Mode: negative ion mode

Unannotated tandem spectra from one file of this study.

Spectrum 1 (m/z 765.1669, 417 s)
strong (>30%): 765.1669

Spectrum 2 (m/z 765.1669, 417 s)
strong (>30%): 765.1669
medium (5-30%): 599.1242 619.1295 579.1174 202.0788 745.1613
weak (<5%): 85.0197 559.1106 539.1050 499.0929 479.0867 519.0970

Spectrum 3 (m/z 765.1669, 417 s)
strong (>30%): 765.1668
medium (5-30%): 202.0788 599.1240

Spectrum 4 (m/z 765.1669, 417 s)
strong (>30%): 765.1662
medium (5-30%): 202.0788 599.1244

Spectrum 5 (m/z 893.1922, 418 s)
strong (>30%): 893.1917
medium (5-30%): 707.1431 727.1492

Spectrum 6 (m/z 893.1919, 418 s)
strong (>30%): 893.1920

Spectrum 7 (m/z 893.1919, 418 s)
strong (>30%): 893.1919
medium (5-30%): 707.1430 727.1495 687.1371

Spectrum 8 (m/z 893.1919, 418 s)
strong (>30%): 893.1914
medium (5-30%): 707.1430 727.1484

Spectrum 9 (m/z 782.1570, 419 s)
strong (>30%): 782.1567 202.0788

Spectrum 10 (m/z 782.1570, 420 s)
strong (>30%): 782.1571

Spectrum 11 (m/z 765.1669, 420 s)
strong (>30%): 765.1666
medium (5-30%): 202.0788

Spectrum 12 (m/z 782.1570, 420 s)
strong (>30%): 782.1563 202.0788

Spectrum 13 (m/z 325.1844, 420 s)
strong (>30%): 325.1852
medium (5-30%): 171.1027

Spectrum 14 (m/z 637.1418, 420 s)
strong (>30%): 637.1418

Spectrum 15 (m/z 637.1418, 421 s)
strong (>30%): 637.1448 636.4532 637.0289

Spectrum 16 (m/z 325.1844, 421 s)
strong (>30%): 325.1845 183.0122

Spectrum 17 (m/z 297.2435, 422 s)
strong (>30%): 297.2435

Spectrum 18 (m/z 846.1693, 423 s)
strong (>30%): 846.1694 829.1793
medium (5-30%): 830.1827 297.2435 295.2279

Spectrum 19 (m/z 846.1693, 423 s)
strong (>30%): 846.1695
medium (5-30%): 202.0788

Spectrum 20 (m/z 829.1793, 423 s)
strong (>30%): 829.1793

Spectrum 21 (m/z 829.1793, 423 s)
strong (>30%): 829.1793
medium (5-30%): 202.0788 663.1371 643.1308 809.1703 683.1467
weak (<5%): 623.1242 603.1139

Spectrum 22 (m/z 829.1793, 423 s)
strong (>30%): 829.1788
medium (5-30%): 663.1360 643.1293

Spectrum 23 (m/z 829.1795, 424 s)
strong (>30%): 829.1801
medium (5-30%): 663.1356

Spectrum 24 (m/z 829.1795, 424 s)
strong (>30%): 829.1813 829.5228

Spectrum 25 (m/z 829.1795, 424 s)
strong (>30%): 829.1812 829.5260

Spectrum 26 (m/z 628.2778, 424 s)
strong (>30%): 565.2821
medium (5-30%): 477.3024 202.0788 462.2787

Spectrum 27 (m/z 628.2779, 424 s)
strong (>30%): 565.2822
medium (5-30%): 202.0788

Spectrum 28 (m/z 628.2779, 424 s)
strong (>30%): 565.2822
medium (5-30%): 477.3023 462.2788

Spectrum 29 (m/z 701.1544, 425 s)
strong (>30%): 701.1537
medium (5-30%): 202.0788

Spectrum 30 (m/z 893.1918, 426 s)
strong (>30%): 893.1910
medium (5-30%): 707.1414 325.1842 727.1486

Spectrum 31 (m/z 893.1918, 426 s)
strong (>30%): 893.1910
medium (5-30%): 202.0788

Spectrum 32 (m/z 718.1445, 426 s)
strong (>30%): 281.2486 282.2520 255.2329 256.2364
medium (5-30%): 202.0788 283.2564 140.0118

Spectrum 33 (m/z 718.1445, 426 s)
strong (>30%): 281.2485 282.2520 255.2329 256.2363
medium (5-30%): 718.1472 202.0788

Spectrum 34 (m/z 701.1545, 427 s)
strong (>30%): 701.1545

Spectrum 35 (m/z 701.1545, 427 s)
strong (>30%): 701.1544
medium (5-30%): 202.0788

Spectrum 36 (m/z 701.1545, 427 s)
strong (>30%): 701.1542
medium (5-30%): 202.0788

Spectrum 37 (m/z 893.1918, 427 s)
strong (>30%): 701.1545 893.1918 718.1446
medium (5-30%): 702.1578 719.1483

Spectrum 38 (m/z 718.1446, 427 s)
strong (>30%): 281.2484 282.2519 255.2328
medium (5-30%): 256.2363 202.0788 283.2560 140.0116

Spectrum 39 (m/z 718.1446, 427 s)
strong (>30%): 281.2486 282.2520 255.2329
medium (5-30%): 256.2364 202.0788 718.1475 283.2559 140.0117

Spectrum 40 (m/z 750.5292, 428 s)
strong (>30%): 750.5292
